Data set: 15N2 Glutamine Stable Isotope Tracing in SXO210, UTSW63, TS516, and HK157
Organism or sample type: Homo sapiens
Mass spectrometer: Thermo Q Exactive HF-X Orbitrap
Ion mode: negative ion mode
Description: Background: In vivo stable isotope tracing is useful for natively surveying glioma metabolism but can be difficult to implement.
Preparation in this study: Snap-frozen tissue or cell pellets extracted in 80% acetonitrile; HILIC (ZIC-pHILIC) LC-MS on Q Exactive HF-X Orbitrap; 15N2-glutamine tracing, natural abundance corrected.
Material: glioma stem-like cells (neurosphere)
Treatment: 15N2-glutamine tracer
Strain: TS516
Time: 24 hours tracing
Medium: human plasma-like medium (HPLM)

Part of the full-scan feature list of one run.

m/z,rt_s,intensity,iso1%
297.147,72,2.6e5,-
687.545,72,1.3e5,-
857.519,72,1.2e5,-
345.282,72,1.2e5,-
212.056,72,7.9e4,-
101.080,72,5.8e4,-
188.010,72,5.6e4,-
213.186,73,2.9e5,-
271.228,73,2.3e5,-
840.576,73,2.3e5,-
197.154,73,1.8e5,-
228.018,73,1.2e5,-
221.131,73,1.2e5,-
745.559,73,1.2e5,-
169.009,73,1.1e5,-
118.992,73,1.1e5,-
241.181,73,1.1e5,-
155.071,73,9.8e4,-
337.236,73,9.6e4,-
778.576,73,8.6e4,-
193.027,73,8.2e4,-
227.165,73,7.7e4,-
196.026,73,7.5e4,-
723.516,73,5.8e4,-
137.940,74,7.6e5,-
162.982,74,2.5e5,-
283.271,74,2.5e5,-
283.101,74,2.4e5,-
121.004,74,1.9e5,-
463.766,74,1.2e5,-
421.942,74,1.0e5,-
237.124,74,6.4e4,-
127.040,74,4.4e4,-
125.001,75,3.5e5,-
291.033,75,3.0e5,-
87.009,75,2.7e5,-
75.009,75,1.6e5,-
255.257,75,9.0e4,-
839.564,75,7.8e4,-
671.466,75,7.6e4,-
227.108,75,6.5e4,-
244.137,77,1.3e5,-
86.025,77,1.0e5,-
167.975,77,6.9e4,-
185.057,77,6.4e4,-
153.055,77,5.2e4,-
770.571,77,4.8e4,-
170.028,78,5.4e5,14
255.226,78,2.6e5,-
283.177,78,2.6e5,-
223.064,78,1.5e5,-
236.078,78,1.4e5,-
213.149,78,1.3e5,-
209.154,78,1.2e5,-
145.015,78,1.0e5,-
315.254,78,8.4e4,-
212.075,78,7.3e4,-
792.539,78,7.2e4,-
225.080,78,7.2e4,-
299.026,78,6.3e4,-
761.581,79,3.5e5,-
124.973,79,2.2e5,-
253.144,79,1.2e5,-
211.964,79,1.1e5,-
94.963,79,1.1e5,-
186.007,79,7.7e4,-
188.111,79,7.4e4,-
184.963,79,6.6e4,-
108.983,79,5.1e4,-
195.014,80,1.1e5,-
136.991,80,9.1e4,-
227.038,80,7.4e4,-
180.024,80,6.6e4,-
151.040,81,9.5e4,-
117.056,81,4.7e4,-
74.025,82,4.6e4,-
125.025,83,2.2e5,-
98.025,83,2.2e5,-
212.027,83,4.9e4,-
125.006,83,4.5e4,-
143.107,85,6.5e5,-
193.100,85,5.9e5,8
137.027,85,2.6e5,-
249.032,85,1.9e5,-
212.078,85,1.1e5,-
212.015,85,7.7e4,-
321.028,85,4.9e4,-
157.160,85,4.2e4,-
729.564,85,4.0e4,-
85.029,86,1.5e5,-
167.010,86,6.9e4,-
580.362,86,5.9e4,-
229.941,86,5.9e4,-
349.023,86,5.6e4,-
146.024,87,1.4e5,-
173.118,87,1.1e5,-
127.003,87,8.1e4,-
201.113,87,6.1e4,-
73.018,87,5.8e4,-
162.019,87,5.7e4,-
144.045,87,5.3e4,-
202.037,87,4.9e4,-
108.983,87,4.9e4,-
155.107,87,3.9e4,-
150.002,88,1.6e5,-
283.353,88,1.1e5,-
283.257,88,1.0e5,-
166.016,88,8.3e4,-
186.077,88,8.0e4,-
174.509,88,6.7e4,-
95.025,88,6.6e4,-
83.025,88,5.5e4,-
186.041,88,5.0e4,-
180.006,88,4.4e4,-
72.993,89,6.4e5,-
138.019,89,4.1e5,-
258.029,89,1.4e5,-
179.994,89,8.5e4,-
163.015,89,7.2e4,-
89.043,89,4.8e4,-
91.040,89,4.7e4,-
209.029,90,1.8e5,-
225.007,90,6.3e4,-
71.014,90,6.2e4,-
99.020,90,5.7e4,-
616.471,90,5.6e4,-
245.021,90,5.1e4,-
221.082,91,5.0e5,15
94.998,91,1.6e5,-
156.001,91,1.2e5,-
182.521,91,9.2e4,-
127.003,91,9.1e4,-
141.923,91,7.2e4,-
122.023,91,5.6e4,-
121.031,93,6.2e5,-
89.024,93,2.2e5,-
120.035,93,1.6e5,-
379.216,93,1.6e5,35
321.220,93,1.2e5,-
213.043,93,7.7e4,-
164.049,93,5.4e4,-
194.937,93,5.1e4,-
131.035,93,5.1e4,-
138.941,93,4.7e4,-
143.076,94,4.7e5,9
143.104,94,2.2e5,-
220.037,94,6.4e4,-
214.145,94,5.6e4,-
177.092,94,5.1e4,-
130.957,94,4.9e4,-
118.004,95,3.7e5,-
143.099,95,8.8e4,-
213.005,95,8.4e4,-
225.111,95,7.7e4,-
481.313,95,5.4e4,-
405.143,95,5.0e4,-
170.996,95,3.9e4,-
270.207,96,3.8e5,18
187.134,96,1.8e5,-
143.071,96,1.6e5,-
462.299,96,9.5e4,-
198.023,96,7.1e4,-
845.611,96,7.1e4,-
210.005,96,7.0e4,-
143.117,96,6.9e4,-
143.075,97,2.4e5,-
94.963,97,1.4e5,-
127.015,97,8.9e4,-
225.080,97,8.1e4,-
283.048,97,5.9e4,-
283.351,97,5.8e4,-
156.008,97,5.2e4,-
160.512,97,5.0e4,-
154.947,98,2.9e5,-
160.015,98,2.1e5,-
88.040,98,6.9e4,-
134.996,98,6.6e4,-
133.004,100,1.8e5,-
158.989,100,5.6e4,-
142.051,100,5.0e4,-
240.016,100,4.8e4,-
154.966,100,4.5e4,-
215.165,100,4.1e4,-
232.037,101,3.5e5,-
480.309,101,2.2e5,-
206.012,101,1.8e5,-
167.020,101,1.6e5,-
159.102,101,8.2e4,-
159.031,101,7.0e4,-
157.050,101,6.0e4,-
187.097,101,6.0e4,-
157.989,101,5.4e4,-
140.986,101,5.3e4,-
101.042,101,4.8e4,-
181.015,102,8.4e5,-
329.190,102,6.6e5,17
98.930,102,5.8e5,-
163.076,102,5.8e5,-
174.007,102,3.9e5,-
160.010,102,3.3e5,-
